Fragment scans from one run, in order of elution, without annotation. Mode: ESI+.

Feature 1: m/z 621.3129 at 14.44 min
- Abundant: 565.1757
- Less abundant: 335.1167 / 415.1235 / 509.1238
- Low abundance: 158.9772 / 215.1395 / 223.0223 / 225.0175 / 228.9853 / 239.0228 / 241.1377 / 243.1072 / 271.1536 / 279.0628 / 337.2446 / 433.1031 / 453.0504 / 557.3488

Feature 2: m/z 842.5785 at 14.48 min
- Abundant: 757.5640 / 783.3941
- Less abundant: 798.0013 / 824.6588
- Low abundance: 458.8916 / 471.4301 / 660.2371 / 673.4991 / 696.6821 / 722.1750 / 744.4576 / 756.4288 / 758.5958 / 784.4506 / 799.0364 / 806.4257 / 823.6772 / 826.2330

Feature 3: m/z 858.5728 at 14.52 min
- Abundant: 773.3682 / 840.6076
- Less abundant: 673.5671 / 743.4902 / 769.3028 / 787.1597 / 795.8570 / 798.3443 / 799.4006 / 814.4774 / 828.6381 / 837.1964 / 839.4283 / 841.2827
- Low abundance: 521.1284 / 605.3891 / 672.9446 / 757.5366

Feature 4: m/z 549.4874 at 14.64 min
- Abundant: 237.1976 / 540.9899
- Less abundant: 135.0612 / 219.1387 / 239.1960 / 293.2207 / 475.4230 / 531.3766
- Low abundance: 121.0920 / 123.0381 / 125.1605 / 137.0906 / 149.0459 / 151.0640 / 163.0952 / 209.1749 / 489.3843 / 490.9655

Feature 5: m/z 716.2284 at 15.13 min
- Abundant: 237.0796 / 355.0704
- Less abundant: 281.0514 / 285.0100 / 299.0621 / 341.0180 / 359.0285 / 429.0882
- Low abundance: 149.0449 / 184.0729 / 207.0318 / 221.0847 / 223.0641 / 225.0435 / 266.9987 / 297.0815 / 371.1011 / 415.0382

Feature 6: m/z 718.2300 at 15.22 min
- Abundant: 431.0613 / 668.9915 / 683.0932
- Less abundant: 355.0169 / 371.1096 / 373.0604 / 429.1385 / 430.0860 / 447.0764
- Low abundance: 184.1072 / 283.1113 / 357.0346 / 372.1612 / 445.0557 / 446.0959 / 653.1834 / 699.5438 / 700.6276

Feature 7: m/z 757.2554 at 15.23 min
- Abundant: 697.6572 / 698.4862
- Less abundant: 183.9840 / 503.2295 / 573.4755 / 672.4133 / 696.9370 / 699.7928 / 700.4552 / 738.9010 / 739.7855
- Low abundance: 449.2851 / 457.2947 / 475.1841 / 621.4865 / 671.5079 / 726.9517 / 748.5812

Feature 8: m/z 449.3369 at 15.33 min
- Abundant: 431.2987
- Less abundant: 141.0174 / 291.0914 / 389.2636 / 432.2343 / 440.4477
- Low abundance: 142.1175 / 283.0498 / 284.9105 / 290.1831 / 309.2341 / 329.1369 / 361.2775 / 367.2770 / 378.8385 / 391.3388 / 403.2915 / 438.2813

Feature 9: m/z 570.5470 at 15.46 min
- Abundant: 272.2861
- Less abundant: 225.1745 / 254.2755 / 570.5393
- Low abundance: 120.9896 / 123.0356 / 135.0455 / 137.0890 / 149.0928 / 153.1225 / 163.0802 / 207.1157 / 271.3192 / 328.3073 / 371.2112 / 496.5002 / 514.5346 / 553.4366

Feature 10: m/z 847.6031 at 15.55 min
- Abundant: 787.5423 / 788.5620 / 829.6740
- Less abundant: 183.9508 / 407.3716 / 521.7776 / 553.7215 / 597.4844 / 625.3846 / 662.4968 / 705.3710 / 727.4312 / 738.6006 / 762.0273 / 797.4265 / 802.6064 / 818.4769 / 819.6003

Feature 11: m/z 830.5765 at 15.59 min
- Abundant: 645.4088 / 685.4229
- Less abundant: 184.0579 / 674.4348 / 684.4211 / 784.5746
- Low abundance: 550.3504 / 605.4034 / 644.6864 / 673.2808 / 686.5222 / 690.4505 / 714.5355 / 730.3843 / 743.4702 / 745.3046 / 812.2652 / 813.5036

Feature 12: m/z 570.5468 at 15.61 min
- Abundant: 272.3033
- Less abundant: 225.1913 / 254.3079 / 328.3758 / 570.5536
- Low abundance: 121.0896 / 123.1241 / 125.0958 / 135.0407 / 137.1462 / 149.0715 / 151.1527 / 207.2083 / 371.2280 / 496.5139 / 514.5161 / 552.5287 / 553.4282

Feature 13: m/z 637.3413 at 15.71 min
- Abundant: 431.1643
- Less abundant: 375.1137
- Low abundance: 229.2263 / 255.2342 / 281.2184 / 297.0860 / 311.1825 / 319.1750 / 337.2707 / 353.1353 / 367.3081 / 371.2551 / 385.2825 / 417.1448 / 581.2570 / 605.3703 / 619.7494 / 628.7986

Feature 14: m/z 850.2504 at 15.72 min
- Abundant: 355.0700
- Less abundant: 281.0512 / 285.0095 / 341.0182 / 359.0293
- Low abundance: 136.8866 / 149.0443 / 223.0649 / 225.0430 / 267.0003 / 274.7919 / 299.0611 / 333.1567 / 380.9672 / 429.0879 / 439.3315

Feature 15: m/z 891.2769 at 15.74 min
- Abundant: 793.4498 / 831.5363
- Less abundant: 303.0427 / 504.2173 / 506.9646 / 529.4268 / 570.5134 / 649.3804 / 804.5278 / 833.3412 / 847.9869
- Low abundance: 444.9371 / 543.2725 / 568.1965 / 606.3459 / 787.0986 / 830.5099 / 872.9419

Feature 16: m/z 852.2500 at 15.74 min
- Abundant: 817.0031
- Less abundant: 280.9586 / 355.1304 / 356.0558 / 357.0277
- Low abundance: 283.0732 / 341.0537 / 371.1591 / 373.0640 / 429.0453 / 430.0114 / 431.1604 / 445.1365 / 446.1166 / 447.0765 / 503.1187 / 505.0765 / 815.6752

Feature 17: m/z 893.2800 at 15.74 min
- Abundant: 283.3256 / 610.4954 / 679.3828 / 832.6742 / 837.3223 / 874.6428
- Less abundant: 286.9444 / 358.1453 / 570.6064 / 572.5617 / 599.3254 / 725.6110 / 749.5105 / 772.1616 / 777.5841 / 779.2368 / 807.3354 / 875.4046

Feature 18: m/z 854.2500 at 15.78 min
- Abundant: 184.0735
- Less abundant: 283.0199 / 767.4631
- Low abundance: 111.9398 / 114.9265 / 214.8559 / 222.7701 / 234.9954 / 241.1253 / 342.0886 / 358.7610 / 369.0370 / 479.1440 / 556.9008 / 557.5815 / 850.1266

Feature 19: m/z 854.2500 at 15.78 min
- Abundant: 819.0975
- Less abundant: 283.1266 / 355.1210 / 356.1026 / 357.0341 / 430.8305 / 767.3896 / 817.5300
- Low abundance: 184.1173 / 358.1033 / 359.0493 / 372.0949 / 433.1537 / 447.1699 / 448.2856 / 505.1907 / 506.2083 / 507.1273

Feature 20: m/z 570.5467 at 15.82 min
- Abundant: 272.2222
- Less abundant: 225.1049 / 254.2142 / 514.1907
- Low abundance: 120.9892 / 122.9829 / 135.0198 / 137.0040 / 149.0348 / 163.0955 / 207.1224 / 271.3124 / 328.2529 / 478.3822 / 496.3907 / 513.0909 / 552.3560 / 553.3812

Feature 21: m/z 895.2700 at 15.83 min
- Abundant: 635.5287
- Less abundant: 283.0361 / 743.3142 / 831.5235 / 832.5579 / 850.7354 / 877.4193
- Low abundance: 518.3971 / 593.0151 / 613.7690 / 652.4758 / 653.3174 / 763.4785 / 767.8680 / 774.5258 / 792.0082 / 797.5937 / 837.6663

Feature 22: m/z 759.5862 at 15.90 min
- Abundant: 184.0635 / 570.6693 / 700.5603 / 741.0846 / 741.8097
- Less abundant: 281.0701 / 282.0588 / 283.1442 / 503.2065 / 504.0360 / 572.6698 / 574.5031 / 671.5175 / 699.5853 / 701.4980 / 706.6568 / 715.7484 / 742.6595

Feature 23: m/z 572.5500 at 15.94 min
- Abundant: 225.1419 / 272.2938 / 273.2875
- Less abundant: 226.2234 / 254.2920 / 255.3101 / 329.3189 / 497.5029
- Low abundance: 121.0170 / 123.0293 / 135.0352 / 136.0271 / 137.0680 / 148.9835 / 151.0784 / 274.2842 / 328.3084 / 515.5730

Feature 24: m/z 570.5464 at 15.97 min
- Abundant: 272.2694
- Less abundant: 225.1853 / 254.2486 / 328.3047 / 496.5870
- Low abundance: 121.0186 / 123.0979 / 135.0114 / 137.0275 / 149.1792 / 151.1451 / 153.1155 / 158.1844 / 163.1532 / 207.2128 / 271.3377 / 283.2027 / 514.4451

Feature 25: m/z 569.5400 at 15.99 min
- Abundant: 272.2433
- Less abundant: 225.1576 / 254.2635
- Low abundance: 121.0327 / 123.0320 / 125.0439 / 135.0346 / 137.0284 / 149.0325 / 151.1034 / 153.0865 / 158.1264 / 163.0039 / 172.1250 / 207.1140 / 328.3207 / 496.4679 / 514.5734

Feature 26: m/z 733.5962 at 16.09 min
- Abundant: 184.0302 / 715.5322
- Low abundance: 475.1008 / 476.3780 / 477.3034 / 488.2961 / 503.2916 / 523.3120 / 547.3502 / 550.4238 / 607.1024 / 608.1175 / 616.3687 / 673.4730 / 674.4492 / 675.5781 / 697.7120 / 716.6343

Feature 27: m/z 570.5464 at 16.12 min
- Abundant: 225.1829 / 272.3134
- Less abundant: 254.2855 / 328.3509 / 553.4473 / 570.5481
- Low abundance: 120.9920 / 123.0854 / 135.0698 / 137.0756 / 149.0724 / 158.1794 / 172.1932 / 212.2434 / 371.2858 / 478.3827 / 496.5691 / 552.4373

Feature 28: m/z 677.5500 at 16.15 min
- Abundant: 183.9909
- Less abundant: 184.9789 / 185.9794
- Low abundance: 659.4783

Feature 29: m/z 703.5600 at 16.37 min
- Abundant: 184.0171
- Less abundant: 185.0191
- Low abundance: 186.0428 / 684.4964 / 685.5498

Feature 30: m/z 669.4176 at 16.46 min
- Abundant: 611.2422
- Low abundance: 226.1671 / 262.9763 / 364.3434 / 386.3035 / 387.2693 / 425.1104 / 544.4438 / 545.4754 / 564.2128 / 595.3240 / 609.2518 / 626.2578 / 633.6693 / 634.3071 / 650.6365 / 651.5001 / 660.5914

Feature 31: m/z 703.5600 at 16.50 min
- Abundant: 183.9844
- Less abundant: 184.9870
- Low abundance: 185.9898 / 684.5338 / 685.5074

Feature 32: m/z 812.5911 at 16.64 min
- Abundant: 184.0736
- Less abundant: 162.9556 / 627.5372
- Low abundance: 94.0350 / 96.9556 / 104.1075 / 132.9300 / 155.0175 / 237.1308 / 345.0176 / 403.8712 / 511.1450 / 526.2836 / 545.7651 / 576.2353 / 641.6084 / 648.4962 / 723.4289

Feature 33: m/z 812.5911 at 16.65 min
- Abundant: 754.4968
- Less abundant: 627.4797 / 753.4611
- Low abundance: 183.9151 / 526.2881 / 558.2264 / 629.5077 / 727.3751 / 752.4726 / 755.5081 / 794.5816 / 795.4354

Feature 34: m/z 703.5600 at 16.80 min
- Abundant: 183.9536
- Less abundant: 184.9486 / 685.4958
- Low abundance: 185.9522 / 684.3275 / 686.5640

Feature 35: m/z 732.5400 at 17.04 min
- Abundant: 184.0215
- Less abundant: 185.0103
- Low abundance: 186.0107 / 591.5549 / 714.7029

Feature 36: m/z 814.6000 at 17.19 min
- Abundant: 629.5153
- Less abundant: 628.6154 / 756.5031
- Low abundance: 341.2837 / 342.2987 / 343.2856 / 627.5222 / 715.4066 / 755.4093

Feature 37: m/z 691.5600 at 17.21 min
- Abundant: 184.0736
- Less abundant: 185.0771
- Low abundance: 124.9998 / 186.0779

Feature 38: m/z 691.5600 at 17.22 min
- Abundant: 184.0234
- Less abundant: 185.0392
- Low abundance: 186.0316 / 592.6289 / 593.5967 / 672.5609 / 673.5474

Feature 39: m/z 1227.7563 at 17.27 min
- Abundant: 520.3369 / 731.5192 / 778.7698 / 879.7183 / 901.5707 / 921.4988 / 971.6268 / 1191.8926 / 1199.3850
- Less abundant: 456.8705 / 690.0475 / 844.6671 / 851.6431 / 855.6447 / 943.3328 / 1089.1444 / 1118.5541 / 1210.6416

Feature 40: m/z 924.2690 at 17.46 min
- Abundant: 355.0703
- Less abundant: 149.0446 / 266.9993 / 281.0515 / 285.0099 / 299.0610 / 341.0181 / 359.0283
- Low abundance: 184.0729 / 221.0836 / 223.0642 / 225.0430 / 300.0168 / 302.0103 / 371.0987 / 415.0388 / 429.0906 / 620.4679

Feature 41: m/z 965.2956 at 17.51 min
- Abundant: 802.4991 / 803.5162 / 828.6622 / 879.6044 / 880.5684
- Less abundant: 662.5505 / 829.6397 / 904.0601
- Low abundance: 295.8487 / 627.2466 / 733.0082 / 734.5137 / 800.5567 / 833.7515 / 890.7586 / 905.5489 / 929.9341 / 947.5835

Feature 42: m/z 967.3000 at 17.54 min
- Abundant: 803.3421 / 881.5840
- Less abundant: 625.4005 / 802.3856 / 830.7258 / 882.6105
- Low abundance: 345.1844 / 451.2589 / 524.2854 / 616.2128 / 779.4738 / 831.5359 / 864.3661 / 909.5934 / 916.6404 / 948.6127 / 949.8365 / 950.9491

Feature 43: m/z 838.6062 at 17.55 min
- Abundant: 653.4694
- Less abundant: 780.5490
- Low abundance: 502.2385 / 528.2068 / 740.5862 / 753.5017 / 775.4594 / 778.5383 / 779.3804 / 791.4502 / 794.7996 / 803.5884 / 819.4216 / 821.6036

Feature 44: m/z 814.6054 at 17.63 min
- Abundant: 756.5063
- Less abundant: 629.5240
- Low abundance: 183.9895 / 502.2938 / 503.3788 / 504.3985 / 627.5632 / 628.5588 / 673.0193 / 673.6603 / 674.4749 / 796.6093

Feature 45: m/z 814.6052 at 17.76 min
- Abundant: 184.0734
- Less abundant: 502.3295
- Low abundance: 124.9993 / 128.0279 / 167.1924 / 191.1181 / 225.1837 / 336.3200 / 424.7443 / 483.8807 / 503.3327 / 594.7280 / 629.5480 / 674.5865 / 699.9658

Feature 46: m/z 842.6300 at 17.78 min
- Abundant: 784.5220 / 804.5430
- Less abundant: 600.2590 / 629.5661 / 756.6268 / 757.5543 / 782.5536 / 783.5429 / 805.5528 / 824.6466
- Low abundance: 464.2125 / 502.3005 / 518.2727 / 630.5473 / 659.9161 / 758.5167 / 799.7980 / 806.4999

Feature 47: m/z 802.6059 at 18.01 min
- Abundant: 184.0735 / 619.4680
- Less abundant: 146.9818 / 444.2195
- Low abundance: 104.1065 / 124.9990 / 185.0764 / 328.1283 / 445.2200 / 502.3304 / 562.3575 / 597.4854 / 653.4410 / 682.4568 / 683.4500 / 685.2219 / 694.8204 / 743.4502

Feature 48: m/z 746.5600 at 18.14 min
- Abundant: 183.9786
- Less abundant: 184.9647
- Low abundance: 185.9629 / 362.1487 / 385.1285 / 621.3987 / 622.4046 / 728.5022 / 729.5532

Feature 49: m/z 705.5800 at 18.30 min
- Abundant: 184.0088
- Less abundant: 185.0114
- Low abundance: 186.0369 / 686.5643 / 687.5298

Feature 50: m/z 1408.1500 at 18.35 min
- Abundant: 703.5964 / 704.5929 / 886.7249 / 887.6521
- Less abundant: 705.5814 / 888.6321
- Low abundance: 367.2278 / 685.5331 / 686.5779 / 717.5762 / 718.6898 / 807.7659 / 886.0118

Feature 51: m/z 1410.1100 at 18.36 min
- Abundant: 703.6243 / 704.5973 / 705.6128 / 706.5592 / 888.8318 / 889.6448
- Less abundant: 707.5458 / 887.8070 / 890.6146
- Low abundance: 685.6185 / 687.6128 / 703.0079 / 717.6472 / 718.6306 / 719.9017 / 720.6316 / 830.6329 / 886.7831

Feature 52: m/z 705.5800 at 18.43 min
- Abundant: 184.0364
- Less abundant: 185.0316
- Low abundance: 186.0269 / 686.6057 / 687.5557

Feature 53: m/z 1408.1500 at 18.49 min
- Abundant: 703.4492 / 704.4601 / 886.5808 / 887.5444
- Less abundant: 705.4694 / 888.5201
- Low abundance: 367.1417 / 685.4513 / 686.4990 / 717.4500 / 718.5562 / 807.6279 / 885.5037

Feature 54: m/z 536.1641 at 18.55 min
- Abundant: 149.0450 / 281.0514 / 299.0620 / 415.0372
- Less abundant: 344.9769
- Low abundance: 147.0658 / 167.0557 / 221.0845 / 223.0640 / 225.0433 / 239.0951 / 264.2689 / 297.0829 / 326.9662 / 341.0180 / 355.0704 / 359.0289 / 503.1078

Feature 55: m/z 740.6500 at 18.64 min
- Abundant: 183.9884
- Less abundant: 185.0027
- Low abundance: 185.9644 / 599.4459 / 710.6819 / 711.5446 / 722.5859

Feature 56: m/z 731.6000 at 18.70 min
- Abundant: 184.0733
- Less abundant: 185.0770
- Low abundance: 125.0002 / 186.0777

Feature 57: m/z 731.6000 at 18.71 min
- Abundant: 184.0630
- Less abundant: 185.0615 / 713.5543
- Low abundance: 186.0977 / 445.3027

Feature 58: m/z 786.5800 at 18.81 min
- Abundant: 184.0735
- Less abundant: 185.0770 / 186.0778
- Low abundance: 124.9998 / 127.0041 / 187.0815 / 188.0826

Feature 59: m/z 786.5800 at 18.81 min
- Abundant: 184.0418
- Less abundant: 185.0502 / 186.0504
- Low abundance: 187.0543 / 498.4492 / 499.4635 / 529.3557 / 645.5645 / 743.5106

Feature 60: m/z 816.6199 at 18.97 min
- Abundant: 758.5500
- Low abundance: 184.1661 / 480.4198 / 631.6374 / 675.5391 / 688.7021 / 799.6320

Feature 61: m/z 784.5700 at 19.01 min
- Abundant: 183.9839
- Less abundant: 185.0407
- Low abundance: 186.0091 / 478.3161 / 480.6719 / 496.5190 / 497.3849 / 498.5121 / 599.3643 / 600.4786 / 660.5909 / 724.5663 / 725.4012

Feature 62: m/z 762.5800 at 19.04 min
- Abundant: 184.0735
- Less abundant: 185.0771 / 186.0778
- Low abundance: 98.9840 / 104.1066 / 124.9997 / 126.0031 / 127.0042 / 187.0814 / 188.0821

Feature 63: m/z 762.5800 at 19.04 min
- Abundant: 184.0349 / 186.0353
- Less abundant: 185.0561
- Low abundance: 187.0599 / 188.0608 / 498.2200

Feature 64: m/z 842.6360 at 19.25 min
- Abundant: 784.5004
- Less abundant: 783.5455
- Low abundance: 183.9309 / 655.6337 / 656.5542 / 657.6855 / 659.6147 / 769.0552 / 782.5718 / 785.1271

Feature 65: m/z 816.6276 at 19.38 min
- Abundant: 184.0132
- Less abundant: 550.3359 / 631.5708 / 758.5539
- Low abundance: 503.7028 / 504.3190 / 506.3395 / 675.1556 / 676.0361 / 757.4793 / 799.6428

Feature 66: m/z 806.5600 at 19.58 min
- Abundant: 623.5021 / 747.4944
- Less abundant: 146.9820 / 601.5202 / 806.5681
- Low abundance: 184.0736 / 491.2544

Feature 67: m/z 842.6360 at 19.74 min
- Abundant: 784.5688
- Less abundant: 657.6475
- Low abundance: 184.0310 / 701.3685 / 782.6522 / 783.5120

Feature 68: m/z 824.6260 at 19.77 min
- Abundant: 184.0734
- Less abundant: 185.0769 / 198.0891
- Low abundance: 104.9664 / 108.1253 / 124.8363 / 244.1532 / 249.8556 / 261.0150 / 326.3953 / 351.7991 / 395.0864 / 419.0709 / 677.4714

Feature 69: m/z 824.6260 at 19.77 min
- Abundant: 765.4109 / 766.5568
- Less abundant: 764.5983
- Low abundance: 184.0383 / 198.0852 / 255.2292 / 492.3760 / 519.3414 / 520.2387 / 528.3241 / 537.3910 / 546.2997 / 684.3755 / 685.9454 / 690.2536 / 695.8397 / 794.3041 / 807.4504

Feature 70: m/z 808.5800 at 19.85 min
- Abundant: 184.0407 / 748.5410
- Less abundant: 624.5294 / 749.5197
- Low abundance: 478.3672 / 504.3604 / 528.3819 / 623.5618 / 625.5377 / 666.6792 / 667.6014 / 679.6254 / 747.7266

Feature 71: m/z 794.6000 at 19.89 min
- Abundant: 184.0116
- Less abundant: 185.0022 / 735.4767
- Low abundance: 186.0159 / 506.4226 / 507.3712 / 526.3242 / 527.3174 / 528.4229 / 553.3210 / 611.4864

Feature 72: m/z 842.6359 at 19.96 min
- Abundant: 184.0735
- Less abundant: 146.9823
- Low abundance: 267.8056 / 279.2632 / 282.9905 / 406.8335 / 432.0330 / 464.3550 / 491.2376 / 505.1675 / 528.3499 / 630.0640 / 640.7031 / 657.5906 / 659.5331 / 744.6765 / 751.0000 / 783.5264

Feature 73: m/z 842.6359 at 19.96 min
- Abundant: 657.6277 / 783.5637 / 784.5964
- Less abundant: 462.3335
- Low abundance: 184.0874 / 463.4481 / 464.3943 / 561.5709 / 659.5066 / 689.1396 / 701.7787 / 757.6132 / 782.5177 / 792.5046 / 796.6744 / 814.6742 / 815.7454 / 824.6329

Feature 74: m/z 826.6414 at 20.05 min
- Abundant: 767.5859 / 768.5484
- Less abundant: 183.9865 / 462.2636 / 464.4265
- Low abundance: 506.3203 / 521.2676 / 553.5254 / 560.5284 / 561.4736 / 641.4773 / 764.5979 / 766.5834 / 794.7814 / 797.6017 / 808.7292 / 809.7405 / 819.2659

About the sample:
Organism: Homo sapiens
Mass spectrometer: LTQ Velos ETD
Study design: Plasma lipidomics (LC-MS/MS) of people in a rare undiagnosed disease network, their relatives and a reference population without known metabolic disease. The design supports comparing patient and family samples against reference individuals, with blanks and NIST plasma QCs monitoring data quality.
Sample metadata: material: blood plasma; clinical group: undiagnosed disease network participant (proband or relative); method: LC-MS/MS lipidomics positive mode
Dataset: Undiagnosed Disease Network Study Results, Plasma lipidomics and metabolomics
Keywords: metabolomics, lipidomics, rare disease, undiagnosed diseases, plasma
